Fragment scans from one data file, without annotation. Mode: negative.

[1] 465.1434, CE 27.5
96.959 999
465.143 765
256.997 551
379.070 95
177.040 74
421.081 66
79.956 61
59.012 46
85.028 43
191.056 40
241.002 40
71.012 37
129.019 29
80.964 20

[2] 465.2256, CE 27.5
152.995 999
78.958 596
465.226 187
96.968 65
171.006 45

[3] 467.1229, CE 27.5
96.959 999
381.122 868
423.133 342
467.121 156
59.013 135
382.125 75
103.003 73
79.956 66
241.002 36
424.136 36
93.033 30
80.964 27
71.012 23
101.023 23

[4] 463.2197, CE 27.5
209.118 999
227.128 188
253.093 143
210.121 80
59.012 54
83.049 46
191.056 42
101.023 32
163.112 31
71.012 29
89.023 24
165.128 22
96.959 21

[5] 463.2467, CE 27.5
295.228 999
463.250 173
195.138 158
277.217 150
296.231 98
78.957 67
110.984 56
185.021 52
96.959 31
113.096 22
167.011 21

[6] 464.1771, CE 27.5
61.987 999
59.013 178
191.055 40
69.942 22

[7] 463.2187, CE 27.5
209.118 999
227.128 160
253.093 135
210.121 79
59.013 43
83.049 42
163.112 34
101.023 31
71.013 30
89.023 28
165.128 20

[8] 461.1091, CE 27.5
69.033 999
185.008 487
97.028 299
99.008 257
141.018 236
134.036 156
178.026 83
275.093 72
133.028 69
55.018 45
79.018 44
203.019 44
364.044 34
95.013 33

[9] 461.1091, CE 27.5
69.033 999
185.008 498
99.008 240
97.028 188
141.018 136
55.018 47
79.018 32
95.013 27
461.108 26
70.037 23
275.091 23
72.992 21

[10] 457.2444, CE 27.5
59.013 999
71.013 149
113.023 126
191.055 92
89.023 82
101.023 79
85.028 67
73.028 55
161.045 32
119.034 29
96.959 28
83.013 21

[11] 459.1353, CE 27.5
117.018 999
73.028 489
99.008 67
89.023 48
116.927 40
59.012 35
118.022 34
71.012 33
341.109 32

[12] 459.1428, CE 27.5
96.959 999
59.013 679
459.146 559
373.118 518
415.127 179
78.958 155
152.995 137
101.023 118
71.013 115
171.102 107
85.028 105
79.956 94
203.019 80
417.142 79

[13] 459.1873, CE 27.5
59.013 999
73.028 621
101.023 556
71.013 420
415.198 231
83.013 146
89.023 118
113.023 100
161.045 88
373.187 68
119.034 58
193.123 53
143.034 42
85.028 41

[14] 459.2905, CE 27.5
163.112 999
459.290 671
107.049 317
283.170 231
295.170 148
164.115 56
116.927 33
284.174 22

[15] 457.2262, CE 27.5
115.920 999
116.928 68
172.954 55
116.920 54
99.925 51
457.225 45
100.932 29

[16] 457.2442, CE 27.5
59.013 999
71.013 289
96.959 187
101.023 177
113.023 164
73.028 133
89.023 131
191.056 78
85.028 77
119.034 53
83.013 51
161.045 41
397.223 41
241.002 37

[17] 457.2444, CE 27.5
59.013 999
71.013 160
113.023 117
89.023 86
101.023 80
191.055 60
85.028 54
73.028 50
161.045 30
119.034 28
96.959 24
415.234 24
83.013 20
397.223 20

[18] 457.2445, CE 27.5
59.013 999
71.013 307
101.023 285
73.028 251
113.023 138
191.055 115
89.023 97
96.959 88
83.013 80
85.028 64
161.045 49
119.034 36
143.034 28
93.033 25

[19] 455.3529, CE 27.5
455.353 999

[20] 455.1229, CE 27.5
96.959 999
369.122 745
411.133 284
256.997 206
455.122 142
59.013 137
103.003 83
370.126 81
79.956 55
177.040 42
71.013 37
85.028 34
412.137 32
238.986 27

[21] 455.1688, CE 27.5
209.118 999
455.169 826
152.995 417
78.958 288
227.127 125
83.049 96
210.121 71
163.112 70
165.128 47
227.032 40
96.959 38
171.005 33
59.013 32
84.020 29

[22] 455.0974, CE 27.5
96.968 999
78.958 698
455.097 290
199.001 159
213.016 153
255.088 65
241.072 42
138.979 34
212.083 31

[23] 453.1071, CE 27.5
96.959 999
367.106 719
409.117 321
59.013 145
79.956 144
453.100 143
256.997 119
95.951 116
103.002 83
368.110 60
225.007 45
71.013 44
241.002 32
93.033 28

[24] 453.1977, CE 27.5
89.023 999
59.013 910
71.013 654
149.045 519
393.176 454
101.023 437
119.034 259
179.055 256
113.023 230
131.034 185
261.134 152
85.028 121
191.055 112
73.028 84

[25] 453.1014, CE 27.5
110.984 999
78.958 958
110.898 73

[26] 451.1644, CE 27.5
96.959 999
451.164 273
191.056 25

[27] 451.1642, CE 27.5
451.164 999
96.959 867
372.072 146
79.956 103
354.062 71
340.046 67
241.002 58
314.043 52
256.997 44
151.003 41
95.951 37
331.045 30
299.019 28
300.027 27

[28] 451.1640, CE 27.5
96.959 999
451.164 851
372.072 197
354.062 99
340.046 97
314.043 87
151.003 55
299.020 55
241.002 49
331.045 47
79.956 45
300.027 42
164.035 40
178.998 35

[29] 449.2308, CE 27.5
152.995 999
78.958 734
449.230 193
96.968 64
93.033 33
173.045 25
171.006 23
153.998 22
191.055 21

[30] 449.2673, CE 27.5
281.248 999
282.252 115
78.958 66
449.270 59
59.012 51
110.984 33
152.995 26
167.011 24
185.021 22

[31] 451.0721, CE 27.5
96.959 999
451.071 206
93.033 68
79.956 52
98.955 43
173.045 38
94.037 20

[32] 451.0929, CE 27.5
96.959 999
241.002 419
451.090 206
93.033 122
98.955 115
173.045 56
152.985 48
191.055 46
79.956 42
94.037 36
179.034 36
59.013 32
87.007 31
174.048 30

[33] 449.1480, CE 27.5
449.148 999
96.959 905
79.956 100
93.033 99
241.002 83
363.075 69
173.045 62
95.951 36
256.997 32
152.985 30
180.981 27
405.085 26
59.012 25
191.055 24

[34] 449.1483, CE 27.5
449.148 999
96.959 880
93.033 57
241.002 57
191.055 56
79.956 42
59.013 38
173.045 30
180.981 28
135.044 25

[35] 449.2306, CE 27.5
152.995 999
78.958 507
449.231 117
96.968 60
171.006 43

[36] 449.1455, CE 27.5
191.055 999
85.028 117
93.033 97
257.082 87
187.076 77
173.045 46
192.059 40
87.007 35
59.012 26
127.039 23
449.146 21

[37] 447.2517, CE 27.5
279.233 999
280.236 130
78.958 57
447.252 51
110.984 40
185.021 36
167.010 21

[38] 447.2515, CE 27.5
279.233 999
280.236 118
78.958 62
447.251 60
110.984 45
185.021 38
167.010 31

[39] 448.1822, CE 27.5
61.987 999
59.013 52

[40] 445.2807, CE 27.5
59.013 999
311.223 195
249.186 184
78.958 77
91.039 39
61.987 29
89.023 27
196.038 24
152.995 23
209.118 22
211.132 22
96.959 21

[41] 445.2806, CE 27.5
59.013 999
311.223 109
152.995 75
78.958 47
89.023 24
249.185 24
96.959 22
61.987 20

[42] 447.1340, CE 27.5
447.134 999
78.958 435
149.000 189
96.968 29
431.102 27
179.011 24
158.924 19
205.159 16
62.963 11

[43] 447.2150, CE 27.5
152.995 999
78.958 561
447.215 88
96.968 65
59.012 52
171.005 44

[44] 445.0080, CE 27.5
96.959 999
79.956 856
151.002 685
178.998 368
107.013 365
287.020 308
269.045 288
271.024 263
331.046 248
243.029 232
259.025 210
300.028 205
152.010 198
315.050 198

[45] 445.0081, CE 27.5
209.118 999
96.959 652
79.956 532
151.003 395
178.998 383
287.020 316
315.014 305
331.046 291
316.021 209
395.008 194
271.025 190
259.024 160
315.051 152
243.029 130

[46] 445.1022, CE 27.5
96.959 999
359.102 932
401.112 359
445.102 183
59.013 160
360.105 76
103.003 72
79.956 59
241.002 46
80.964 29
101.023 29
164.986 29
402.114 25
71.013 21

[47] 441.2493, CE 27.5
59.013 999
73.028 125
71.013 118
101.023 95
96.959 69
113.023 45
89.023 32
83.013 30
85.028 25

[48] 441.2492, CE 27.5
59.012 999
71.012 34

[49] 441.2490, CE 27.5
59.013 999
61.987 122
71.013 53
96.959 46
101.023 34
113.023 27
85.028 25

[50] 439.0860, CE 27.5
96.968 999
78.958 458

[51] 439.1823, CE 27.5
59.013 999
89.023 797
379.161 633
71.013 573
191.055 384
101.023 371
179.055 313
149.045 307
119.034 260
69.033 259
113.023 239
247.120 226
85.028 184
135.044 183

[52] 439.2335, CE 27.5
59.013 999
71.013 155
277.181 82
101.023 74
113.023 71
397.222 64
85.028 63
161.045 49
73.028 46
96.959 39
89.023 32
397.140 32
98.955 27
83.012 20

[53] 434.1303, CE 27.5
61.987 999
59.012 649
96.959 72
153.018 66
60.016 48
191.056 48
71.012 41
109.028 39
137.023 36
93.033 28
101.023 26
85.028 21
113.023 21

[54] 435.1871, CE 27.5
181.086 999
83.049 266
59.013 265
253.093 174
199.097 132
135.080 76
182.090 57
89.023 54
101.023 48
71.013 46
109.065 44
137.096 23
163.076 23

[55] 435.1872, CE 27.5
181.086 999
59.013 222
83.049 203
253.093 177
199.097 124
135.081 64
182.090 52
71.013 46
101.023 46
109.065 36
89.023 31
137.096 28
161.045 22

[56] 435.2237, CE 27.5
89.023 999
59.013 878
71.013 713
149.045 600
131.034 448
101.023 438
191.055 231
113.023 129
85.028 105
87.007 99
73.028 98
119.034 68
435.223 42
72.992 41

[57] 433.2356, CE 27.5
152.995 999
78.958 513
433.236 69
96.968 52
171.005 46

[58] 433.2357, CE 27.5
152.995 999
78.958 724
433.236 110
96.968 58
171.006 28
150.979 20

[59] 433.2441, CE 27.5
59.013 999
71.013 527
89.023 431
101.023 349
113.023 229
119.034 202
433.245 194
271.061 164
85.028 151
161.045 116
179.055 99
191.055 83
151.003 80
73.028 61

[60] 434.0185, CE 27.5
354.062 999
314.043 971
299.020 583
59.013 535
323.043 482
96.959 240
271.025 219
301.035 210
339.038 160
151.003 154
355.066 141
315.046 131
294.041 129
255.030 128

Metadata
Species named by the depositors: Oenanthe javanica
MS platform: Q Exactive
Data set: Reference metabolome of Oenanthe javanica, several tissues, redundant spectra removed
